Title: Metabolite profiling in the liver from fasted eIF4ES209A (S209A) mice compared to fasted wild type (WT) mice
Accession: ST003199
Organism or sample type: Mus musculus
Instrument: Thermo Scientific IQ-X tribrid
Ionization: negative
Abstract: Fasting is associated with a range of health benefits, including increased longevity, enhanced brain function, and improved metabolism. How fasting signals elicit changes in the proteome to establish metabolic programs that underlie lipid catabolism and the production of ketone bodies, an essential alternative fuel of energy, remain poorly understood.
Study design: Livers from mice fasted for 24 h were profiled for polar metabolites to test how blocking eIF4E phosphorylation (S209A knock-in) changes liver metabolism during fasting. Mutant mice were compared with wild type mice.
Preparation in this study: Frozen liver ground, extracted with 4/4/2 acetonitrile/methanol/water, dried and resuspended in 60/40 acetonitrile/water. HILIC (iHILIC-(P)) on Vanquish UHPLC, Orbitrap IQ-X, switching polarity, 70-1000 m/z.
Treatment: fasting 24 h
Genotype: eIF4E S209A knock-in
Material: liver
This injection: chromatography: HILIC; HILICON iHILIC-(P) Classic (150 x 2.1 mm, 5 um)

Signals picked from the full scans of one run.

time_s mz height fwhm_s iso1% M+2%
249 500.279 1.5e4 15 - -
249 870.585 1.4e4 9 - -
249 894.586 1.4e4 9 - -
250 147.030 2.0e5 13 7 -
250 171.053 1.4e5 10 - -
250 112.015 1.2e5 9 - -
250 206.082 8.0e4 10 14 -
250 96.020 7.1e4 10 - -
250 518.182 2.9e4 7 - -
250 139.026 1.5e4 14 - -
252 379.173 2.3e5 12 18 3
252 413.157 9.9e4 12 20 -
252 570.195 6.7e4 9 25 -
252 140.986 4.4e4 18 - -
252 233.093 2.4e4 12 - -
252 194.906 2.0e4 15 - -
252 164.058 1.6e4 8 - -
252 467.193 1.4e4 12 - -
253 235.040 1.7e5 9 7 -
253 306.058 1.7e5 11 10 -
253 556.326 1.6e5 17 31 5
253 350.110 1.5e5 13 16 -
253 131.010 3.9e4 8 - -
253 163.018 3.1e4 15 - -
253 195.051 2.2e4 20 - -
253 435.252 2.2e4 17 - -
253 375.080 2.1e4 8 - -
253 342.988 2.1e4 14 - -
255 286.068 2.4e5 12 11 -
255 111.022 1.7e5 9 - -
255 271.057 8.8e4 11 - -
255 409.237 8.6e4 11 20 -
255 738.395 8.3e4 6 33 -
255 152.035 7.0e4 11 - -
255 251.079 6.6e4 9 - -
255 111.024 6.3e4 11 - -
255 244.060 6.3e4 11 - -
255 153.031 5.9e4 11 - -
255 619.289 4.8e4 8 - -
255 140.035 4.3e4 11 - -
